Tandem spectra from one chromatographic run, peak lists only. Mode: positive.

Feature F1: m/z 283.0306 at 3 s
strong (>30%): 75.1030 89.8728 91.0577 110.8938 129.9208 131.8615 269.0004

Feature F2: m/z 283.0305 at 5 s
strong (>30%): 91.0576 97.9795 268.9972
medium (5-30%): 60.9232 95.9358 111.9899 114.0749 133.0041 177.0919 200.9975 279.3172

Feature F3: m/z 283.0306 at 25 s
strong (>30%): 73.0729 91.0576 211.2353 267.0183 268.9990
medium (5-30%): 54.9046 67.0294 144.8179 162.8418

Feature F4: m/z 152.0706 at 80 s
strong (>30%): 152.0714
weak (<5%): 83.0488 110.0600 124.0212 124.0757 134.0602

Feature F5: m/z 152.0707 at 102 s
strong (>30%): 152.0716
weak (<5%): 110.0601 124.0213 124.0758 134.0602

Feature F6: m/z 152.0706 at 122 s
strong (>30%): 152.0715
weak (<5%): 110.0602 124.0217 124.0760 134.0599

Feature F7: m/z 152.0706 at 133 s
strong (>30%): 152.0715
weak (<5%): 110.0599 124.0221 124.0759 134.0606

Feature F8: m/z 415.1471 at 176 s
strong (>30%): 253.1121 281.1070
medium (5-30%): 89.0611 122.0713 314.0869 415.1473
weak (<5%): 110.0712 115.0213 123.0791 124.0872 133.0858 139.0993 167.0931 225.0808 249.1348 256.1117

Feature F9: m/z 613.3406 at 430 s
strong (>30%): 122.0717

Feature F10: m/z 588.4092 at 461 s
strong (>30%): 122.0715

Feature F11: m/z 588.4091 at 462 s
strong (>30%): 122.0712

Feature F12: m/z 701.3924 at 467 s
strong (>30%): 122.0713

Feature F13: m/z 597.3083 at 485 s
strong (>30%): 122.0711

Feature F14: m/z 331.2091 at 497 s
strong (>30%): 331.2095
weak (<5%): 229.1828

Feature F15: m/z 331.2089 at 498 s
strong (>30%): 331.2095
weak (<5%): 229.1827

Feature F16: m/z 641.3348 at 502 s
strong (>30%): 122.0714

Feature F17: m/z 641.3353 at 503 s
strong (>30%): 86.0968 122.0722 123.0803 338.2799

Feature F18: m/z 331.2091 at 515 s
strong (>30%): 331.2101
weak (<5%): 229.1826

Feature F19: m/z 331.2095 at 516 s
strong (>30%): 331.2137
weak (<5%): 214.1594 229.1824 230.1867

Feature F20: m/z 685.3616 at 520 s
strong (>30%): 122.0710

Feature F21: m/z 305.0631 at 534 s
strong (>30%): 305.0650
medium (5-30%): 185.0963 187.1123 189.0910 199.1116 201.1260 203.1062 213.1264 217.0850 217.1213 227.1070 231.0999 231.1370 241.1217 245.0816 245.1140 255.0791 257.0597 259.1310 273.0917 287.1268 287.1626

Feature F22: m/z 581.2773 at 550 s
strong (>30%): 122.0717

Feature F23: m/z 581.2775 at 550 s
strong (>30%): 581.2992
medium (5-30%): 581.1631 581.2084

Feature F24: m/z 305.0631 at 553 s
strong (>30%): 305.0656
medium (5-30%): 157.1016 173.0960 175.1116 187.1114 189.0912 199.1120 203.1066 213.0908 213.1275 217.0847 217.1218 221.1153 227.1066 231.1024 231.1355 245.0930 245.1186 259.1313 273.0896 287.1350 287.1605

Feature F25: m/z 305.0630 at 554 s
strong (>30%): 305.0659
medium (5-30%): 185.0959 199.1122 217.1217 227.1064 231.0997 231.1365 245.1189 246.1134 259.1317 260.1042 273.0883 287.1652
weak (<5%): 161.0958 173.0963 189.0907 203.1064 217.0869 245.0822 287.1336

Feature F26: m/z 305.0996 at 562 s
strong (>30%): 305.1018
medium (5-30%): 137.0596 157.1005 185.0963 187.1118 189.0911 199.1117 203.1064 213.0910 217.1217 221.1169 227.1068 231.0994 231.1371 245.0786 245.1150 245.1516 247.1323 259.1314 273.0884 287.1318 287.1649

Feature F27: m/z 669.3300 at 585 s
strong (>30%): 122.0716

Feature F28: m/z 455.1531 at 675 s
strong (>30%): 227.0528 241.0682 339.0689 423.2496
medium (5-30%): 129.0525 156.1023 193.0502 281.1043 325.1255 422.2472

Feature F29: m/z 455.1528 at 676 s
strong (>30%): 227.0527 241.0680 339.0689 455.1505
medium (5-30%): 129.0522 149.0227 193.0488 281.1009 325.1257 423.2476 437.0928
weak (<5%): 109.0645

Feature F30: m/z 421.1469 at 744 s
strong (>30%): 193.0496 305.0657 305.1019 421.1529
medium (5-30%): 149.0233 237.0757 281.1021 306.0694 306.1057
weak (<5%): 139.0728 143.0339 175.0392 189.0556 194.0532 207.0650 217.0862 255.0863 255.1568 261.1110 335.0743 379.1014

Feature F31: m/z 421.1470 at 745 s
strong (>30%): 193.0496 305.0657 305.1019 421.1434
medium (5-30%): 149.0234 217.0859 237.0758 281.1022 306.0695 306.1057
weak (<5%): 69.0698 139.0730 143.0342 175.0388 189.0551 194.0536 207.0650 218.0901 255.1568 261.1123 335.0757 379.1023

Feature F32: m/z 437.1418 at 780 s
strong (>30%): 321.0942 437.1445
medium (5-30%): 149.0233 171.0047 193.0488 305.0638 322.0970
weak (<5%): 107.0850 109.0646 119.0845 235.0952

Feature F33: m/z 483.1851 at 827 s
strong (>30%): 255.0842 353.1573 367.1002 483.1830
medium (5-30%): 139.0003 149.0232 157.0836 189.0549 193.0493 207.0654 237.0735 251.0887 269.0998
weak (<5%): 113.0247 139.0728 256.0866 295.1174 309.1319 354.1602 368.1025

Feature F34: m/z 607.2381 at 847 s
strong (>30%): 227.0529 325.1260 393.1158 491.1071
medium (5-30%): 129.0521 228.0559 255.0483 305.0991 326.1295 394.1192 403.1742 491.1655 492.1116
weak (<5%): 157.0488 255.0844 277.0678 353.1195 375.0694 375.1053 393.1520 403.1348 404.1790

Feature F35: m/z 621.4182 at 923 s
strong (>30%): 149.0231 184.0723 193.0487

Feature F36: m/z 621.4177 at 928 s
strong (>30%): 149.0235 184.0739 193.0494

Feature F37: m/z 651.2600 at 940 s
strong (>30%): 336.1206 337.1239 338.1264
weak (<5%): 321.1703 336.0634

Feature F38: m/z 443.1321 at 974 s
strong (>30%): 149.0233 371.2405 443.1306
medium (5-30%): 163.0393 189.0547 193.0495 233.0823 341.0651
weak (<5%): 95.0858 107.0857 109.1015 119.0862 121.1020 145.1013 149.0964 161.0967 213.1285 243.1377 359.0815 375.0748 385.0960 432.0083

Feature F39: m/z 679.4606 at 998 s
strong (>30%): 104.1062 149.0226 184.0720 249.8735

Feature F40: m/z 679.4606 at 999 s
strong (>30%): 184.0734

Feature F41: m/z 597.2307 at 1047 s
strong (>30%): 184.0733 321.1700 511.1571 523.1989
medium (5-30%): 104.1067 149.0234 193.0494 217.0854 253.1071 277.0685 323.1486 345.1330 359.1487 512.1627 524.2141

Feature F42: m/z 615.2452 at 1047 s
strong (>30%): 521.2361 523.2158 524.2195 542.2355 543.2407 571.2773 572.2812
medium (5-30%): 466.2132 492.1941 493.2462 494.1760 495.2534 497.2347 498.2411 522.2388 523.1362 527.2831 542.1520 544.2455 553.2650 554.2676 571.1879

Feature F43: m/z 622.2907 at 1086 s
strong (>30%): 506.3193 524.3319 525.3342
medium (5-30%): 156.1021 432.2671 450.2775 488.3055 507.3229 524.2162 524.2524
weak (<5%): 110.0964 138.0917 147.1170 414.2633 433.2699 451.2817 468.3003 489.3101 506.2449 524.4119 525.2561 604.3067

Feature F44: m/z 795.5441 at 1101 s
strong (>30%): 149.0237 184.0736

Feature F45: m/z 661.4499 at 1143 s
strong (>30%): 144.0663 184.0731 619.4247 620.4304

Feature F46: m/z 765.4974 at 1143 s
strong (>30%): 184.0740 248.1612

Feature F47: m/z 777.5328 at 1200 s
strong (>30%): 184.0737 735.5238

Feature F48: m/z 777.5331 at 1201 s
strong (>30%): 184.0729 213.8098 735.5252

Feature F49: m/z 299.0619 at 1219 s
strong (>30%): 145.1015 161.0960 211.1482 225.1274 225.1646 239.1075 239.1441 239.1803 253.1966 267.1188 271.1494 281.1921 284.1212

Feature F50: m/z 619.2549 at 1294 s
strong (>30%): 484.2259 499.2124 500.2191 504.2515 515.2443 527.2078 528.2141 543.2395 559.2334 560.2399
medium (5-30%): 457.2384 473.2362 483.2144 501.2283 516.2536 517.2392 526.1981 532.2475 544.2436 558.2204 561.2610 573.2515

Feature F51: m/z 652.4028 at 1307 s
strong (>30%): 495.3651
medium (5-30%): 136.0370 152.0315 198.0369 565.2964
weak (<5%): 62.0170 74.0035 105.9498 152.8125 162.0864 224.0323 240.1623 263.7704 365.2759 382.9362 386.2066 408.7691 422.2911 478.3219

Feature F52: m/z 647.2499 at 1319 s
strong (>30%): 497.1971 500.2216 501.2289 529.2237 560.2615
medium (5-30%): 469.2131 485.1953 496.1912 513.2066 523.1899 528.2173 545.2371 555.2210 560.1735
weak (<5%): 133.1018 239.0393 338.3628 382.8145 395.7340 457.2430 497.1392 559.2577

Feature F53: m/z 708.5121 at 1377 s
strong (>30%): 227.2007 439.2038 495.2661
medium (5-30%): 236.1499 383.1404 495.2069 551.3291
weak (<5%): 262.2538 446.3574 472.3744 474.3890 495.1761

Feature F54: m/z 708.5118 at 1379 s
strong (>30%): 439.2032 495.2663
medium (5-30%): 227.2011 236.1497 383.1409 495.2069 551.3463
weak (<5%): 262.2542 439.1524 446.3568 472.3631 495.1762 497.2872 551.2631

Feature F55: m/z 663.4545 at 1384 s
strong (>30%): 439.2034 495.2664
medium (5-30%): 383.1409 551.3284
weak (<5%): 327.0782

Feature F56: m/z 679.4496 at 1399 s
strong (>30%): 383.1413 437.1878 439.2037 455.2002 493.2502 495.2663 511.2619
medium (5-30%): 62.0426 75.9110 99.9540 139.1717 165.0768 252.8599 285.9897 327.0836 371.8056 381.1306 387.4496 405.0288 467.7062 504.2882 549.3311

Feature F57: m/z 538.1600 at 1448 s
strong (>30%): 167.0556 299.0621 300.0625 301.0596 346.9741
medium (5-30%): 91.0573 149.0450 168.0556 169.0521 225.0440 239.0955 241.0923 283.0515 344.9760 345.9769 359.0294 361.0272 417.0358
weak (<5%): 151.0415 223.0643 281.0502 360.0309

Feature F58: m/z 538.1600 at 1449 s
strong (>30%): 167.0555 299.0619 300.0623 301.0595
medium (5-30%): 91.0572 149.0451 168.0552 169.0521 225.0432 239.0949 241.0938 281.0503 344.9755 345.9759 346.9740 359.0280 361.0270 417.0374
weak (<5%): 151.0415 223.0647 227.0410 283.0519

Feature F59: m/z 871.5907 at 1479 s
strong (>30%): 533.2540 592.2871 593.2960
medium (5-30%): 459.2172 460.2297 519.2524 533.1876 593.2015
weak (<5%): 119.8805 155.9690 171.0988 214.1695 399.0581 451.3488 491.2565 577.2554 658.8223 658.9169 765.7515 794.8571 802.7888 866.3151

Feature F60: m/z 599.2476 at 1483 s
strong (>30%): 270.9861 599.2475
medium (5-30%): 288.9967 345.0230
weak (<5%): 148.0038 168.9565 198.9650 228.9765 271.9889 299.1956

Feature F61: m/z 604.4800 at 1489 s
strong (>30%): 348.2515 349.2549 350.2568
medium (5-30%): 295.3115 346.8791 380.7558 404.3123
weak (<5%): 54.9293 68.9337 77.0761 131.9206

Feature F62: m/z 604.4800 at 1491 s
strong (>30%): 348.2510 349.2551 350.2581
medium (5-30%): 59.9947 82.0296 85.9781 91.8712 102.0335 117.0068 223.9593 277.9142 334.7079 367.8000 427.7606 438.2824 557.3346 578.1927

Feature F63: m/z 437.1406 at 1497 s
strong (>30%): 218.0602 219.0680 231.0682 232.0759 233.0836 432.1356
medium (5-30%): 191.0379 193.0160 205.0533 217.0528 235.0625 245.0854 246.0922 273.1159 274.1227 286.9895 299.0282 311.0246 313.0444 326.0522 353.0773 409.1224

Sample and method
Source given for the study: environmental samples
Instrument: Q Exactive
Preparation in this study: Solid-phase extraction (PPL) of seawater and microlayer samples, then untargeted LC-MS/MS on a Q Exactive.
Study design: Marine mesocosm experiment with a phytoplankton bloom, sampling dissolved organic matter, total organic matter, sea surface microlayer and filters over about six weeks. Runs are dated daily, so the design is a time course across sample types.
Setting: seaspray mesocosm
Extract: solid-phase extraction (PPL)
Material: total organic matter
Data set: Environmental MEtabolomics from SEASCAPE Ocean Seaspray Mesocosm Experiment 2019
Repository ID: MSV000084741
